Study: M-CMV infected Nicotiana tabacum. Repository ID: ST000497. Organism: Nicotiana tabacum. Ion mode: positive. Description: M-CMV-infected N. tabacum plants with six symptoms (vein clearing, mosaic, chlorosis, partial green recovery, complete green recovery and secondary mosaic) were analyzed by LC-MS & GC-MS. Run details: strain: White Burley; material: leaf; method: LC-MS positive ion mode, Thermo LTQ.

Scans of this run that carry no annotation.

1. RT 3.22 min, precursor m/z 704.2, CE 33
492.3|3
524.3|43
542.3|21
654.4|5
686.2|100

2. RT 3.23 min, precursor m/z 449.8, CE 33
257.1|34
258.2|62
283.3|43
284.2|64
367.4|68
411.6|41
417.4|40
418.0|34
421.7|41
430.8|59
431.6|100
432.6|54
433.4|37
439.6|54

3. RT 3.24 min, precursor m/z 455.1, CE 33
239.0|100

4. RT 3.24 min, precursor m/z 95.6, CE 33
95.0|100
95.9|82

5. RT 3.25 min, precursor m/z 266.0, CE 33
231.0|100

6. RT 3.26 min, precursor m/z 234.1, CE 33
217.1|100

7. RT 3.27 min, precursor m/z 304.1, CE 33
199.0|17
271.1|2
285.3|3
286.9|100

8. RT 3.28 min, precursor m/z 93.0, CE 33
60.8|1
65.1|1
74.9|1
92.9|100

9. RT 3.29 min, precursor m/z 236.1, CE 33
159.0|100
218.7|12

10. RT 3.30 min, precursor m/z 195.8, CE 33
163.1|26
163.8|100
177.0|7
178.0|7
179.1|3
181.9|4

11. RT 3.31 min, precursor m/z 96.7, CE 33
69.0|1
96.9|100

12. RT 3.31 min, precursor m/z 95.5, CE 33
94.9|100

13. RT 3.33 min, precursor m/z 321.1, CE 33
182.1|100
302.9|25

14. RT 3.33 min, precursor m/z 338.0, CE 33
159.1|12
236.1|7
290.2|8
291.1|6
293.2|13
295.2|8
301.3|11
305.1|14
311.1|27
319.1|25
320.3|55
321.0|100
322.1|5
322.8|7

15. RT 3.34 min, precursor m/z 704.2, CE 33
492.4|3
524.4|43
542.1|7
654.3|5
686.3|100

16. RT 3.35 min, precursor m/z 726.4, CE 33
543.5|7
632.5|7
633.5|2
650.5|2
676.3|34
677.4|7
694.4|15
695.6|4
708.3|100
709.4|20

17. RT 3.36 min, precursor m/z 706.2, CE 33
524.5|7
525.4|23
542.1|3
543.1|7
655.1|3
687.2|100

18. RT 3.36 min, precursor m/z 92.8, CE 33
60.9|2
62.1|1
64.0|1
64.9|1
74.0|1
75.0|2
92.8|100

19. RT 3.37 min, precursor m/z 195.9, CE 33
162.9|13
163.8|100
177.2|5
178.1|5
179.0|2
181.6|6

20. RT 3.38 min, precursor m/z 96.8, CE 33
54.9|1
68.9|1
96.9|100

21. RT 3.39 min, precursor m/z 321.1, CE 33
164.1|4
182.0|100
302.9|12

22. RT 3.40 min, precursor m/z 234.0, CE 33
215.2|3
217.1|100

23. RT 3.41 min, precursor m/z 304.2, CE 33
199.2|16
285.3|3
286.9|100

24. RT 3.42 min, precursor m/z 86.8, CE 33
69.0|1
86.9|100

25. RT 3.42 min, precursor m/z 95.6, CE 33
94.9|77
95.9|100

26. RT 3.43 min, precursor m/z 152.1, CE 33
123.0|100
124.1|56
125.1|4
134.9|2
152.1|17

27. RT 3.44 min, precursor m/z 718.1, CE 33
492.3|3
524.3|50
538.4|3
555.6|3
556.3|5
654.2|5
661.8|5
686.2|100
700.1|4

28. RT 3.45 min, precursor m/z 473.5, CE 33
163.0|100
164.2|9
375.5|5

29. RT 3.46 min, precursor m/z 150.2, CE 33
122.2|13
123.0|100
150.3|6

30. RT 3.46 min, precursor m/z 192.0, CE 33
175.0|100

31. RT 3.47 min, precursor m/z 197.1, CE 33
107.1|2
133.1|2
135.1|53
161.1|10
163.4|3
164.0|39
164.9|6
178.2|3
179.0|100
181.6|3

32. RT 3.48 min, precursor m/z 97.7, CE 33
68.9|2
97.9|100

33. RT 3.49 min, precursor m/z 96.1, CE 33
94.8|77
95.9|100

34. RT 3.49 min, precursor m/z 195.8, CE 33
163.0|18
163.9|100
177.1|6
178.1|5
179.1|2
181.6|6

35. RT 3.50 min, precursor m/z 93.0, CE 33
61.0|4
74.9|1
93.0|100

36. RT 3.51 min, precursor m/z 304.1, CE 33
199.2|20
271.2|3
285.4|5
286.9|100

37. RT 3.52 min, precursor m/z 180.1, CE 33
123.0|3
132.0|7
133.0|39
134.0|40
135.1|10
146.8|4
148.0|9
151.0|6
151.9|2
161.0|9
162.2|16
163.1|100
164.0|3
180.0|3

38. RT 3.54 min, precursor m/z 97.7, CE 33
68.9|2
98.0|100

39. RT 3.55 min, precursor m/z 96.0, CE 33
95.0|67
95.9|100

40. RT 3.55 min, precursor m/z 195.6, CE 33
163.2|42
164.0|100
177.1|10
178.1|10
179.0|4
181.7|6

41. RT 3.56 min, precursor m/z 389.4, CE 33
312.5|11
313.4|100
314.3|29
324.2|3
325.3|44
326.3|22
342.6|5
343.4|14
344.4|8
370.6|10
371.4|75
372.4|36

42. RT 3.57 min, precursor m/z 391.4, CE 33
148.9|5
313.2|35
314.2|76
315.3|14
325.4|6
326.3|43
327.4|11
343.5|4
344.3|17
345.3|4
372.2|100
373.4|22
374.4|3

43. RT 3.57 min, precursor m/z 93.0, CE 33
60.9|3
63.9|1
77.0|1
92.9|100

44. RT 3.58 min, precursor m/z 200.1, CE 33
182.0|100

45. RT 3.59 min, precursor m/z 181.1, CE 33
133.0|52
134.0|100
135.0|31
136.1|3
162.0|3

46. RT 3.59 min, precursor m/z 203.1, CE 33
159.1|100
160.0|22
167.0|3
168.2|3
184.1|9
185.1|23

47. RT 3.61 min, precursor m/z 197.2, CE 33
86.0|9
100.0|50
149.4|6
151.0|7
163.1|100
164.0|89
165.1|26
166.1|7
168.1|32
177.9|29
179.1|69
180.1|30
181.1|18
197.3|6

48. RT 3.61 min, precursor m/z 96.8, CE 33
74.0|1
96.8|100

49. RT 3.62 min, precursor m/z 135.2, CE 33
89.0|7
134.9|100

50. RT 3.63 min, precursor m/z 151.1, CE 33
121.9|10
123.0|100
123.9|13
133.1|3
151.0|36

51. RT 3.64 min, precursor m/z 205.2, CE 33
149.1|4
169.1|9
170.0|33
174.1|4
186.2|59
187.1|100
188.2|6

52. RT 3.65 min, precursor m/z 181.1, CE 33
132.1|5
132.9|57
134.0|100
135.0|23
160.9|2
162.0|3
163.0|5

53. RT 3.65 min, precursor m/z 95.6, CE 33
94.9|91
95.9|100

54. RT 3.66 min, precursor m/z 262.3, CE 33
200.1|100
201.2|14
244.3|11
245.3|3

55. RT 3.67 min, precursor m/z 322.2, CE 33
305.3|100

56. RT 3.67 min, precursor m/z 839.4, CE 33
494.4|4
506.3|4
524.3|4
526.5|5
627.2|9
645.4|59
659.3|15
677.3|100
807.3|18

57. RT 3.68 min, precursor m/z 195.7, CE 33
134.1|3
149.0|3
163.0|31
163.9|100
168.1|2
177.1|8
178.0|22
179.0|3
181.7|5

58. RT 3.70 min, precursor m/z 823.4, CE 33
325.3|2
357.3|4
628.6|2
629.5|18
643.4|46
659.4|7
661.2|100
804.7|2
805.3|10

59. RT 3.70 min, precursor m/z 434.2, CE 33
161.2|3
201.2|100
203.2|12
219.1|40
287.2|3
380.5|21
381.2|63
398.2|18
399.0|60
401.3|4
402.4|3
415.7|8
416.3|54
417.3|3

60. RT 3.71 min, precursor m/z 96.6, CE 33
54.9|1
69.0|1
96.9|100

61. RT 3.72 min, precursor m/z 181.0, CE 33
132.0|5
133.0|57
134.0|100
134.9|20
149.0|2
160.9|2
162.2|6
163.0|11

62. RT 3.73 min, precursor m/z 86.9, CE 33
85.8|88
86.9|100

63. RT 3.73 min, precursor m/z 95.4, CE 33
94.8|100
95.9|95

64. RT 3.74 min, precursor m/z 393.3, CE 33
149.1|51
150.1|24
167.9|14
185.2|46
201.1|19
203.1|100
231.1|63
261.5|20
273.2|37
279.3|30
280.1|21
333.4|18
374.5|18
375.4|19

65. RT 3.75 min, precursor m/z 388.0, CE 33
207.0|12
213.1|15
219.3|31
312.5|20
327.3|14
341.3|21
342.3|30
346.5|11
355.3|27
356.3|19
360.3|16
369.2|46
370.3|67
371.3|100

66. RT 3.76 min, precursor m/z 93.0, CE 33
57.0|1
61.0|3
91.0|1
93.0|100

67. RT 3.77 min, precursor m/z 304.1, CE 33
199.0|20
271.3|3
285.1|4
286.2|13
286.8|100

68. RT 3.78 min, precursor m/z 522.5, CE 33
192.1|15
193.1|6
227.2|6
313.3|4
324.4|4
328.4|17
329.2|100
330.3|20
331.2|7
457.4|3
458.4|4
503.5|19
504.5|46
505.5|27

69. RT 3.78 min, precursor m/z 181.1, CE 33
132.1|4
133.0|63
134.0|100
135.1|20
148.9|3
160.9|3
162.0|4
163.1|14

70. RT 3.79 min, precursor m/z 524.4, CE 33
192.1|12
193.1|16
227.2|5
311.4|5
325.3|6
329.2|100
330.2|78
331.3|19
332.3|6
458.4|5
459.4|6
504.5|33
505.5|72
506.5|23

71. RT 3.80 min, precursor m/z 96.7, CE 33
69.0|1
97.0|100

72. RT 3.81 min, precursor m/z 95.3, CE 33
93.9|98
94.9|100

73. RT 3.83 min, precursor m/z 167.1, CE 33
119.9|12
121.0|9
135.0|57
138.0|6
139.1|3
148.0|6
149.1|16
149.9|100
152.9|6

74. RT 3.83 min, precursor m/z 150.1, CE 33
122.1|4
123.0|5
130.0|3
131.0|14
132.0|18
133.0|2
147.9|1
150.0|100

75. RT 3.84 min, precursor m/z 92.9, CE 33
60.8|2
75.0|3
92.9|100

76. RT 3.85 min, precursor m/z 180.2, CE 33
132.0|3
133.1|36
134.1|46
135.0|8
161.1|3
163.0|100

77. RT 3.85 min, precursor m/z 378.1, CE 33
359.2|6
360.1|100
361.2|36

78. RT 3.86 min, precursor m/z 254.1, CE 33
149.0|4
237.0|100

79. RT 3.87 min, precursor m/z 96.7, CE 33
68.9|1
95.1|1
96.9|100

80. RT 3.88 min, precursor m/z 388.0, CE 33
173.2|2
191.2|100
209.0|6
355.2|10
356.0|3
369.4|5
370.5|9
371.2|21

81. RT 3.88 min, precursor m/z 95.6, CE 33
67.0|1
95.8|100

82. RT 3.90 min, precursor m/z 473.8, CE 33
280.1|33
287.3|24
297.3|100
311.4|34
328.2|28
412.2|87
413.4|62
428.6|27
429.5|21
454.4|35
455.4|49
456.5|36
457.5|65
458.6|39

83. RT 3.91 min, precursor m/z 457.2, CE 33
133.1|6
191.1|45
209.1|32
403.4|6
421.1|26
439.1|100

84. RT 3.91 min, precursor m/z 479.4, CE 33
231.3|2
289.3|12
393.4|9
417.3|4
435.3|100
436.3|21

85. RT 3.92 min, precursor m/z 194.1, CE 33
165.2|5
166.1|100
167.1|11

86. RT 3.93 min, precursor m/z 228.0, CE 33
209.1|2
211.1|100

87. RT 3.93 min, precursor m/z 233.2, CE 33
118.7|4
171.2|4
173.2|4
174.1|5
175.1|4
186.1|7
187.1|13
197.0|16
198.0|35
200.1|7
201.0|12
214.3|47
215.1|100
216.1|18

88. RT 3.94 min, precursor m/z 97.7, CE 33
54.9|2
68.8|2
94.9|1
97.9|100

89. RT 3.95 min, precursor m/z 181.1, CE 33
132.0|3
133.0|60
134.0|100
135.0|23
148.9|4
161.0|2
162.0|4
163.0|26
164.1|3

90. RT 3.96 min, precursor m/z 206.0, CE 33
171.1|2
187.1|2
189.0|100

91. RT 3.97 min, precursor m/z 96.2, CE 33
94.9|54
95.9|100
